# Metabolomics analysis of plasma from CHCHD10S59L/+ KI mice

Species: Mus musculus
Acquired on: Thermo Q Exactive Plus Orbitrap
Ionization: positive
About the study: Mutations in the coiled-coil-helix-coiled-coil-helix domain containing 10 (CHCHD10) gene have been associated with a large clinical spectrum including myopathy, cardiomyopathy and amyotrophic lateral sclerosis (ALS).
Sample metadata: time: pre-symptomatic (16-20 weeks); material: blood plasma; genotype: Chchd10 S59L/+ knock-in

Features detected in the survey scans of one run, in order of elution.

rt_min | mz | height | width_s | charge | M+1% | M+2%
16.17 | 114.092 | 5.7e5 | 3 | - | - | -
16.18 | 83.061 | 1.6e6 | 29 | - | - | -
16.18 | 102.056 | 9.2e5 | 8 | - | - | -
16.18 | 132.066 | 9.0e5 | 3 | - | - | -
16.19 | 477.345 | 6.5e5 | 5 | 1 | 25 | -
16.21 | 114.092 | 6.0e5 | 2 | - | - | -
16.22 | 61.041 | 6.6e5 | 3 | - | - | -
16.22 | 112.076 | 6.2e5 | 6 | - | - | -
16.24 | 132.066 | 8.2e5 | 1 | - | - | -
16.25 | 61.041 | 6.6e5 | 5 | - | - | -
16.26 | 132.066 | 7.9e5 | 2 | - | - | -
16.26 | 171.150 | 5.5e5 | 72 | - | - | -
16.27 | 88.040 | 4.9e5 | 5 | - | - | -
16.28 | 132.066 | 8.1e5 | 1 | - | - | -
16.29 | 102.056 | 8.1e5 | 2 | - | - | -
16.29 | 188.176 | 1.5e6 | 8 | 1 | 11 | -
16.29 | 100.076 | 5.3e5 | 21 | - | - | -
16.30 | 132.066 | 8.1e5 | 4 | - | - | -
16.32 | 156.077 | 4.8e5 | 8 | 1 | 8 | -
16.33 | 61.041 | 6.0e5 | 3 | - | - | -
16.34 | 102.056 | 6.6e5 | 4 | - | - | -
16.34 | 314.183 | 5.3e5 | 6 | - | - | -
16.35 | 125.000 | 7.0e5 | 1 | - | - | -
16.37 | 177.124 | 5.9e5 | 17 | - | - | -
16.37 | 58.065 | 5.0e5 | 6 | - | - | -
16.38 | 151.116 | 5.4e5 | 31 | - | - | -
16.39 | 125.000 | 2.2e6 | 2 | - | - | -
16.40 | 463.329 | 6.5e5 | 4 | 1 | 25 | -
16.41 | 125.000 | 2.3e6 | 1 | - | - | -
16.41 | 98.985 | 1.0e6 | 4 | - | - | -
16.41 | 61.041 | 8.2e5 | 2 | - | - | -
16.41 | 537.196 | 5.8e5 | 3 | - | - | -
16.41 | 405.636 | 4.8e5 | 5 | 2 | 38 | -
16.41 | 277.084 | 8.8e5 | 5 | - | - | -
16.41 | 86.097 | 5.7e5 | 2 | - | - | -
16.41 | 184.074 | 2.9e6 | 6 | - | - | -
16.41 | 342.063 | 7.2e5 | 6 | - | - | -
16.41 | 114.092 | 6.7e5 | 20 | - | - | -
16.42 | 144.066 | 1.4e6 | 35 | - | - | -
16.42 | 58.066 | 9.2e5 | 5 | - | - | -
16.42 | 74.061 | 7.2e5 | 45 | - | - | -
16.42 | 357.028 | 5.6e5 | 5 | - | - | -
16.42 | 772.318 | 4.9e5 | 3 | 1 | 50 | -
16.42 | 603.114 | 1.3e6 | 6 | 1 | 30 | -
16.42 | 61.041 | 7.8e5 | 2 | - | - | -
16.43 | 122.097 | 2.3e6 | 74 | - | - | -
16.43 | 296.067 | 1.7e6 | 5 | - | - | -
16.43 | 98.985 | 9.5e5 | 3 | - | - | -
16.43 | 261.118 | 8.3e5 | 6 | - | - | -
16.44 | 158.154 | 5.9e5 | 109 | - | - | -
16.44 | 120.102 | 5.2e5 | 14 | - | - | -
16.44 | 258.000 | 1.1e6 | 4 | - | - | -
16.46 | 144.066 | 1.4e6 | 3 | - | - | -
16.47 | 336.088 | 1.7e6 | 6 | 1 | 10 | -
16.47 | 119.090 | 5.1e5 | 33 | - | - | -
16.48 | 61.041 | 6.4e5 | 2 | - | - | -
16.52 | 83.061 | 1.5e6 | 62 | - | - | -
16.52 | 147.113 | 1.1e6 | 3 | - | - | -
16.52 | 102.056 | 6.1e5 | 8 | - | - | -
16.55 | 95.061 | 7.4e5 | 6 | - | - | -
16.55 | 132.066 | 6.2e5 | 9 | - | - | -
16.55 | 242.079 | 8.4e5 | 4 | - | - | -
16.55 | 523.856 | 7.4e5 | 4 | - | - | -
16.55 | 500.840 | 6.3e5 | 5 | 1 | 44 | 22
16.57 | 112.076 | 6.9e5 | 22 | - | - | -
16.58 | 61.041 | 7.2e5 | 31 | - | - | -
16.58 | 205.119 | 5.6e5 | 10 | - | - | -
16.60 | 189.087 | 9.6e5 | 63 | - | - | -
16.60 | 102.056 | 6.2e5 | 2 | - | - | -
16.61 | 132.066 | 6.7e5 | 3 | 1 | 6 | -
16.61 | 114.092 | 5.7e5 | 6 | - | - | -
16.63 | 132.066 | 6.6e5 | 2 | - | - | -
16.63 | 400.138 | 7.7e5 | 6 | - | - | -
16.63 | 102.056 | 6.3e5 | 2 | - | - | -
16.68 | 187.072 | 5.8e5 | 64 | 1 | 11 | -
16.69 | 114.092 | 5.6e5 | 3 | - | - | -
16.69 | 112.076 | 5.9e5 | 2 | - | - | -
16.70 | 161.129 | 1.3e6 | 8 | - | - | -
16.70 | 132.066 | 6.2e5 | 2 | - | - | -
16.72 | 102.056 | 6.4e5 | 5 | - | - | -
16.74 | 102.056 | 5.6e5 | 1 | - | - | -
16.75 | 147.113 | 6.0e5 | 10 | - | - | -
16.77 | 112.076 | 6.1e5 | 10 | - | - | -
16.77 | 132.066 | 6.7e5 | 4 | - | - | -
16.77 | 102.056 | 5.8e5 | 4 | - | - | -
16.82 | 86.061 | 6.4e5 | 29 | - | - | -
16.84 | 74.061 | 5.5e5 | 5 | - | - | -
16.84 | 74.097 | 7.4e5 | 108 | 1 | 5 | -
16.85 | 365.175 | 8.6e5 | 5 | - | - | -
16.85 | 132.066 | 6.3e5 | 2 | - | - | -
16.88 | 74.061 | 5.4e5 | 8 | - | - | -
16.89 | 132.066 | 6.0e5 | 4 | - | - | -
16.91 | 112.076 | 5.9e5 | 6 | - | - | -
16.93 | 156.150 | 5.1e5 | 8 | 1 | 10 | -
16.94 | 102.056 | 5.5e5 | 2 | - | - | -
16.94 | 132.066 | 5.8e5 | 1 | 1 | 8 | -
16.95 | 114.092 | 5.6e5 | 28 | - | - | -
16.97 | 132.066 | 5.5e5 | 2 | - | - | -
16.98 | 223.145 | 5.6e5 | 7 | 1 | 18 | -
16.98 | 74.061 | 5.6e5 | 14 | - | - | -
17.05 | 61.041 | 6.6e5 | 4 | - | - | -
17.05 | 104.108 | 5.7e5 | 27 | - | - | -
17.07 | 262.051 | 5.2e5 | 9 | - | - | -
17.07 | 132.066 | 5.1e5 | 5 | - | - | -
17.12 | 61.041 | 6.1e5 | 3 | - | - | -
17.12 | 132.066 | 5.4e5 | 3 | - | - | -
17.12 | 102.056 | 4.8e5 | 4 | - | - | -
17.13 | 112.076 | 6.3e5 | 9 | - | - | -
17.15 | 237.160 | 6.2e5 | 7 | 1 | 16 | -
17.16 | 61.041 | 6.5e5 | 2 | - | - | -
17.17 | 102.056 | 4.9e5 | 2 | - | - | -
17.18 | 336.658 | 1.0e6 | 7 | 2 | 38 | -
17.18 | 86.061 | 6.4e5 | 19 | - | - | -
17.18 | 132.066 | 5.5e5 | 4 | 1 | 8 | -
17.19 | 102.056 | 4.9e5 | 3 | - | - | -
17.20 | 88.076 | 1.3e6 | 115 | - | - | -
17.20 | 112.076 | 5.9e5 | 6 | - | - | -
17.21 | 61.041 | 6.1e5 | 8 | - | - | -
17.24 | 114.092 | 5.8e5 | 12 | - | - | -
17.24 | 132.066 | 5.0e5 | 2 | - | - | -
17.25 | 102.056 | 5.1e5 | 3 | 1 | 8 | -
17.26 | 132.066 | 5.1e5 | 2 | - | - | -
17.27 | 74.061 | 5.6e5 | 12 | - | - | -
17.28 | 112.076 | 5.3e5 | 1 | - | - | -
17.30 | 132.066 | 5.5e5 | 2 | - | - | -
17.30 | 102.056 | 5.1e5 | 3 | - | - | -
17.31 | 112.076 | 5.5e5 | 2 | - | - | -
17.33 | 112.076 | 5.9e5 | 7 | - | - | -
17.34 | 132.066 | 5.5e5 | 2 | - | - | -
17.37 | 61.041 | 6.5e5 | 5 | - | - | -
17.37 | 102.056 | 5.3e5 | 3 | - | - | -
17.38 | 132.066 | 5.2e5 | 2 | - | - | -
17.40 | 102.056 | 6.2e5 | 2 | - | - | -
17.42 | 61.041 | 6.5e5 | 9 | - | - | -
17.42 | 132.066 | 5.1e5 | 3 | 1 | 8 | -
17.42 | 74.061 | 5.1e5 | 19 | - | - | -
17.44 | 350.157 | 1.1e6 | 11 | - | - | -
17.44 | 132.066 | 5.2e5 | 2 | - | - | -
17.45 | 114.092 | 5.2e5 | 11 | - | - | -
17.46 | 104.108 | 8.1e5 | 5 | - | - | -
17.46 | 102.056 | 7.6e5 | 6 | - | - | -
17.47 | 258.111 | 2.8e6 | 2 | 1 | 8 | -
17.49 | 112.076 | 5.7e5 | 20 | - | - | -
17.49 | 242.114 | 9.7e5 | 4 | 1 | 11 | -
17.49 | 316.084 | 8.2e5 | 68 | - | - | -
17.50 | 132.066 | 5.3e5 | 7 | 1 | 8 | -
17.51 | 276.124 | 5.0e5 | 3 | 2 | 37 | -
17.53 | 320.219 | 2.5e6 | 2 | 1 | 15 | 2
17.54 | 599.617 | 2.4e6 | 3 | 3 | 97 | -
17.54 | 336.229 | 9.4e5 | 3 | 1 | 23 | -
17.54 | 61.041 | 5.7e5 | 2 | - | - | -
17.56 | 361.225 | 6.1e5 | 3 | 2 | 41 | -
17.57 | 182.986 | 6.4e5 | 6 | - | - | -
17.58 | 61.041 | 5.6e5 | 3 | - | - | -
17.60 | 132.066 | 5.5e5 | 1 | - | - | -
17.63 | 104.108 | 1.5e6 | 8 | - | - | -
17.63 | 61.041 | 5.3e5 | 1 | - | - | -
17.66 | 132.066 | 5.1e5 | 2 | 1 | 10 | -
17.70 | 170.118 | 7.0e5 | 2 | 1 | 12 | -
17.70 | 61.041 | 5.2e5 | 3 | - | - | -
17.71 | 162.113 | 8.9e5 | 4 | 1 | 8 | -
17.71 | 272.125 | 5.0e5 | 2 | 1 | 15 | -
17.72 | 102.056 | 5.9e5 | 9 | - | - | -
17.74 | 315.635 | 3.5e6 | 4 | 2 | 33 | -
17.75 | 88.040 | 5.6e5 | 81 | - | - | -
17.75 | 198.124 | 6.5e5 | 3 | - | - | -
17.75 | 114.092 | 4.8e5 | 4 | - | - | -
17.76 | 88.040 | 5.5e5 | 2 | - | - | -
17.77 | 132.066 | 6.6e5 | 5 | - | - | -
17.77 | 308.627 | 1.7e6 | 3 | 2 | 31 | -
17.78 | 349.019 | 1.4e6 | 26 | 1 | 11 | 38
17.78 | 184.986 | 6.2e5 | 1 | - | - | -
17.79 | 205.155 | 6.1e5 | 3 | 1 | 11 | -
17.80 | 102.056 | 6.8e5 | 4 | 1 | 6 | -
17.81 | 132.066 | 6.9e5 | 2 | - | - | -
17.82 | 242.643 | 3.5e6 | 3 | 2 | 20 | -
17.83 | 61.041 | 5.6e5 | 3 | - | - | -
17.84 | 364.172 | 9.3e5 | 3 | 1 | 18 | -
17.84 | 132.066 | 7.8e5 | 2 | - | - | -
17.85 | 146.165 | 6.8e5 | 3 | - | - | -
17.85 | 439.680 | 2.3e6 | 4 | 2 | 46 | -
17.85 | 331.055 | 1.1e6 | 15 | - | - | -
17.85 | 134.045 | 9.8e5 | 40 | - | - | -
17.85 | 132.066 | 9.2e5 | 2 | - | - | -
17.85 | 88.040 | 8.8e5 | 12 | - | - | -
17.85 | 102.056 | 7.9e5 | 5 | - | - | -
17.85 | 351.214 | 5.2e5 | 5 | 1 | 16 | -
17.86 | 177.087 | 2.5e6 | 25 | - | - | -
17.86 | 263.088 | 9.5e5 | 50 | - | - | -
17.86 | 125.987 | 9.3e5 | 15 | - | - | -
17.86 | 61.041 | 6.9e5 | 3 | - | - | -
17.86 | 331.046 | 5.1e5 | 10 | - | - | -
17.86 | 209.129 | 5.0e5 | 3 | 1 | 14 | -
17.87 | 84.960 | 5.2e5 | 15 | - | - | -
17.89 | 114.092 | 5.2e5 | 11 | 1 | 10 | -
17.89 | 84.081 | 4.8e5 | 3 | - | - | -
17.89 | 74.097 | 4.8e5 | 1 | - | - | -
17.90 | 132.066 | 8.7e5 | 2 | - | - | -
17.90 | 141.959 | 5.1e5 | 4 | - | - | -
17.90 | 357.251 | 1.4e6 | 2 | 1 | 22 | -
17.90 | 306.167 | 1.1e6 | 5 | 1 | 14 | -
17.91 | 179.129 | 1.5e6 | 2 | 2 | 17 | -
17.92 | 102.055 | 8.3e5 | 2 | - | - | -
17.92 | 61.041 | 7.4e5 | 3 | - | - | -
17.92 | 120.102 | 4.8e5 | 8 | - | - | -
17.93 | 355.198 | 9.3e5 | 3 | 1 | 19 | -
17.93 | 345.178 | 5.3e5 | 3 | 1 | 15 | -
17.94 | 182.986 | 7.8e5 | 8 | - | - | -
17.94 | 256.130 | 5.2e5 | 3 | - | - | -
17.94 | 119.090 | 6.8e5 | 23 | - | - | -
17.95 | 276.193 | 5.9e5 | 3 | 1 | 12 | -
17.95 | 114.092 | 5.8e5 | 1 | - | - | -
17.96 | 74.097 | 6.2e5 | 3 | - | - | -
17.96 | 482.829 | 1.1e6 | 6 | 1 | 41 | 17
17.96 | 61.041 | 8.5e5 | 2 | - | - | -
17.96 | 518.851 | 6.3e5 | 5 | 1 | 44 | 16
17.97 | 500.840 | 2.0e6 | 6 | 1 | 38 | 16
17.97 | 523.856 | 1.2e6 | 8 | 1 | 43 | 17
17.97 | 132.066 | 9.8e5 | 4 | 1 | 9 | -
17.97 | 541.867 | 6.3e5 | 6 | 1 | 36 | 14
17.98 | 304.151 | 9.4e5 | 6 | 1 | 15 | -
17.98 | 83.061 | 5.6e5 | 20 | - | - | -
17.98 | 411.649 | 9.5e5 | 3 | 2 | 40 | -
17.98 | 216.171 | 8.1e5 | 3 | - | - | -
17.99 | 260.161 | 1.2e6 | 4 | 1 | 14 | -
17.99 | 88.040 | 6.6e5 | 4 | - | - | -
18.01 | 271.141 | 2.1e6 | 3 | 1 | 12 | -
18.01 | 74.097 | 6.1e5 | 5 | - | - | -
18.01 | 258.146 | 5.9e5 | 5 | - | - | -
18.02 | 313.151 | 9.1e5 | 3 | 1 | 14 | -
18.02 | 61.041 | 8.8e5 | 5 | - | - | -
18.02 | 132.066 | 1.1e6 | 2 | - | - | -
18.03 | 160.061 | 2.4e6 | 33 | - | - | -
18.05 | 102.055 | 9.1e5 | 4 | - | - | -
18.06 | 120.102 | 6.3e5 | 12 | - | - | -
18.06 | 88.040 | 6.0e5 | 1 | - | - | -
18.06 | 74.061 | 5.1e5 | 20 | - | - | -
18.06 | 132.066 | 1.0e6 | 1 | - | - | -
18.06 | 217.082 | 1.0e6 | 35 | 1 | 12 | -
18.07 | 224.129 | 1.5e6 | 27 | - | - | -
18.07 | 249.109 | 8.3e5 | 23 | - | - | -
18.07 | 191.103 | 1.3e6 | 24 | 1 | 9 | -
18.08 | 285.157 | 2.3e6 | 3 | 1 | 14 | -
18.08 | 288.638 | 5.4e5 | 3 | 2 | 28 | -
18.09 | 312.157 | 5.6e5 | 4 | 2 | 26 | -
18.11 | 264.620 | 1.0e6 | 3 | 2 | 24 | -
18.11 | 88.040 | 6.3e5 | 4 | - | - | -
18.11 | 260.161 | 6.1e5 | 3 | 1 | 13 | -
18.11 | 60.045 | 5.6e5 | 25 | - | - | -
18.12 | 132.066 | 9.4e5 | 2 | - | - | -
18.12 | 257.612 | 6.9e5 | 3 | - | - | -
18.14 | 132.066 | 9.7e5 | 3 | - | - | -
18.14 | 297.134 | 6.9e5 | 3 | 2 | 31 | -
18.14 | 277.149 | 6.0e5 | 3 | 2 | 35 | -
18.15 | 112.076 | 8.1e5 | 25 | - | - | -
18.15 | 74.061 | 5.3e5 | 6 | - | - | -
18.16 | 284.126 | 8.8e5 | 3 | 2 | 21 | -
18.19 | 132.066 | 9.1e5 | 3 | - | - | -
18.20 | 299.172 | 1.6e6 | 3 | 1 | 16 | -
18.20 | 74.097 | 6.3e5 | 9 | - | - | -
18.22 | 74.061 | 5.7e5 | 6 | - | - | -
18.23 | 114.092 | 6.6e5 | 6 | - | - | -
18.24 | 88.040 | 6.9e5 | 31 | - | - | -
18.26 | 132.066 | 8.6e5 | 4 | - | - | -
18.26 | 102.055 | 7.2e5 | 2 | - | - | -
18.27 | 151.626 | 1.9e6 | 4 | 2 | 18 | -
18.28 | 279.687 | 6.9e5 | 4 | 2 | 31 | -
18.29 | 205.082 | 1.9e6 | 50 | - | - | -
18.31 | 500.840 | 8.6e5 | 2 | 1 | 42 | 17
18.31 | 482.830 | 5.0e5 | 2 | 1 | 34 | 15
18.32 | 102.055 | 6.4e5 | 3 | - | - | -
18.34 | 132.066 | 6.7e5 | 2 | - | - | -
18.35 | 114.092 | 6.2e5 | 10 | - | - | -
18.36 | 113.964 | 5.3e5 | 3 | - | - | -
18.36 | 60.045 | 4.8e5 | 3 | - | - | -
18.36 | 74.061 | 6.0e5 | 2 | - | - | -
18.37 | 249.117 | 5.3e5 | 3 | 2 | 22 | -
18.38 | 132.066 | 7.0e5 | 3 | - | - | -
18.41 | 102.092 | 5.0e5 | 24 | - | - | -
18.41 | 132.066 | 7.6e5 | 1 | - | - | -
18.43 | 132.066 | 6.8e5 | 2 | - | - | -
18.44 | 102.056 | 5.7e5 | 2 | - | - | -
18.47 | 60.045 | 5.8e5 | 12 | - | - | -
18.47 | 74.061 | 6.4e5 | 2 | - | - | -
18.48 | 132.066 | 7.2e5 | 2 | - | - | -
18.48 | 102.056 | 5.4e5 | 8 | - | - | -
18.49 | 114.092 | 6.1e5 | 7 | - | - | -
18.50 | 74.061 | 6.3e5 | 2 | - | - | -
18.51 | 132.066 | 6.6e5 | 5 | - | - | -
18.51 | 84.045 | 5.1e5 | 39 | - | - | -
18.53 | 74.061 | 5.8e5 | 2 | - | - | -
18.54 | 113.964 | 7.7e5 | 33 | - | - | -
18.54 | 500.840 | 5.1e5 | 1 | - | - | -
18.54 | 184.986 | 4.8e5 | 3 | - | - | -
18.57 | 74.061 | 6.0e5 | 3 | - | - | -
18.61 | 74.061 | 6.2e5 | 1 | - | - | -
18.66 | 132.066 | 6.8e5 | 4 | - | - | -
18.67 | 102.092 | 5.2e5 | 7 | - | - | -
18.68 | 74.061 | 6.4e5 | 3 | - | - | -
18.70 | 74.061 | 6.2e5 | 1 | - | - | -
18.70 | 72.045 | 5.5e5 | 46 | - | - | -
18.70 | 102.056 | 4.8e5 | 1 | - | - | -
18.73 | 74.061 | 6.1e5 | 2 | 1 | 6 | -
18.73 | 102.092 | 5.0e5 | 6 | - | - | -
18.76 | 74.061 | 6.6e5 | 4 | - | - | -
18.83 | 132.066 | 7.3e5 | 10 | - | - | -
18.83 | 88.040 | 6.1e5 | 17 | - | - | -
18.86 | 74.061 | 6.4e5 | 4 | - | - | -
18.89 | 74.061 | 6.5e5 | 1 | - | - | -
18.94 | 84.045 | 6.0e5 | 17 | - | - | -
